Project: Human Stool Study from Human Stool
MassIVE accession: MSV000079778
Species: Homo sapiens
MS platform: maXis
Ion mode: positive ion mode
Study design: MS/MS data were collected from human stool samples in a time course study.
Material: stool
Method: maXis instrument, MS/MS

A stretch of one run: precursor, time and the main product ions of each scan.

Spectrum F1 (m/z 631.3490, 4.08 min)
111.043 → 27
120.082 → 22
133.084 → 40
139.041 → 35
141.055 → 21
155.070 → 29
159.086 → 22
159.114 → 23
162.084 → 19
171.110 → 19
177.107 → 19
187.105 → 41
201.118 → 24
213.120 → 25
215.135 → 36
217.113 → 20
229.160 → 26
243.123 → 24
245.116 → 29
264.121 → 19
305.187 → 22
629.309 → 100

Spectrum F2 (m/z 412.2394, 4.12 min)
116.069 → 2
120.080 → 5
126.088 → 2
130.064 → 3
133.064 → 3
134.095 → 3
136.073 → 3
155.079 → 2
157.131 → 3
161.109 → 3
168.101 → 2
170.078 → 3
180.101 → 4
190.083 → 5
195.107 → 3
235.108 → 2
235.141 → 3
277.153 → 2
291.090 → 2
295.162 → 12
296.164 → 3
412.241 → 100

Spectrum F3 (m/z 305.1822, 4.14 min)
119.051 → 10
120.080 → 17
121.089 → 21
136.074 → 12
138.091 → 26
160.074 → 9
164.067 → 19
172.071 → 9
177.072 → 9
180.100 → 100
181.105 → 12
183.102 → 9
188.068 → 10
203.080 → 9
206.080 → 13
211.074 → 21
212.078 → 13
214.094 → 9
233.067 → 17
257.075 → 14
258.077 → 10
258.101 → 9

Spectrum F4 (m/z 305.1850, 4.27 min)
94.029 → 15
120.082 → 21
124.074 → 15
136.075 → 25
138.092 → 21
139.094 → 15
147.053 → 14
148.078 → 14
158.100 → 14
160.077 → 25
161.076 → 14
164.069 → 33
167.090 → 15
180.102 → 100
187.081 → 13
202.064 → 13
228.111 → 23
234.070 → 14
239.125 → 14
243.112 → 25
261.104 → 14
288.131 → 14

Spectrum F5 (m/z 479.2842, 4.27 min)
110.070 → 16
120.080 → 52
125.071 → 100
129.101 → 23
136.076 → 22
142.050 → 32
166.085 → 14
168.102 → 38
173.127 → 17
180.101 → 42
187.143 → 18
194.115 → 15
259.089 → 18
260.129 → 26
293.184 → 18
294.194 → 14
340.197 → 19
400.219 → 26
458.293 → 15
460.304 → 22
461.306 → 14
476.261 → 14

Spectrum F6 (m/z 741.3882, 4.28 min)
120.088 → 1
128.070 → 1
136.073 → 1
155.070 → 1
182.080 → 1
215.135 → 1
258.118 → 1
279.131 → 1
287.102 → 1
382.216 → 1
738.319 → 1
739.297 → 1
739.369 → 1
741.388 → 100

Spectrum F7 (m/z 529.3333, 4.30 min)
120.079 → 18
123.041 → 16
129.103 → 18
130.047 → 14
136.076 → 23
143.117 → 63
166.089 → 15
169.105 → 15
171.111 → 100
172.121 → 16
173.127 → 19
180.099 → 16
189.122 → 24
199.177 → 16
201.122 → 21
228.130 → 19
229.158 → 15
242.149 → 74
243.148 → 14
256.088 → 15
286.141 → 20
345.142 → 18

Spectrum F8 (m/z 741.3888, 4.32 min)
120.083 → 4
147.113 → 5
168.101 → 5
180.100 → 5
182.084 → 5
214.169 → 4
227.179 → 4
236.089 → 5
278.139 → 5
294.144 → 4
296.114 → 4
305.180 → 6
310.218 → 4
325.094 → 4
335.146 → 4
351.171 → 4
397.176 → 10
398.184 → 9
438.113 → 4
533.165 → 4
739.268 → 4
741.387 → 100

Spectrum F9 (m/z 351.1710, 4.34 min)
107.062 → 7
130.064 → 7
136.076 → 27
144.084 → 7
150.095 → 9
164.075 → 11
165.107 → 7
175.124 → 21
177.134 → 7
180.101 → 24
181.101 → 11
190.050 → 7
190.084 → 12
192.100 → 8
196.096 → 100
197.102 → 13
218.104 → 9
250.053 → 8
253.084 → 7
253.129 → 8
254.078 → 7
334.213 → 13

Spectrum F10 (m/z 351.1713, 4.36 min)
118.065 → 17
130.061 → 18
130.088 → 21
136.077 → 14
137.066 → 14
144.081 → 28
175.128 → 35
177.058 → 14
178.086 → 14
180.103 → 18
184.146 → 15
190.088 → 31
193.128 → 18
196.096 → 100
213.068 → 31
213.128 → 14
213.152 → 14
214.073 → 15
221.132 → 16
243.148 → 14
332.164 → 15
334.216 → 19

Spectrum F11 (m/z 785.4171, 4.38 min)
133.085 → 1
136.078 → 1
143.071 → 1
155.072 → 1
166.082 → 1
180.103 → 2
181.107 → 1
205.101 → 1
213.126 → 1
215.135 → 1
231.117 → 1
261.147 → 1
265.151 → 1
317.149 → 1
343.127 → 1
397.179 → 2
442.157 → 1
545.240 → 1
766.304 → 1
783.320 → 1
783.411 → 1
785.416 → 100

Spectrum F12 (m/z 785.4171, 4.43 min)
116.068 → 8
180.102 → 25
198.074 → 6
213.104 → 8
263.138 → 6
291.169 → 6
298.131 → 7
310.073 → 6
321.138 → 6
335.101 → 6
335.201 → 8
343.135 → 6
364.171 → 6
376.173 → 6
378.163 → 6
387.142 → 6
397.176 → 10
398.185 → 8
428.112 → 6
782.312 → 8
783.327 → 8
785.417 → 100
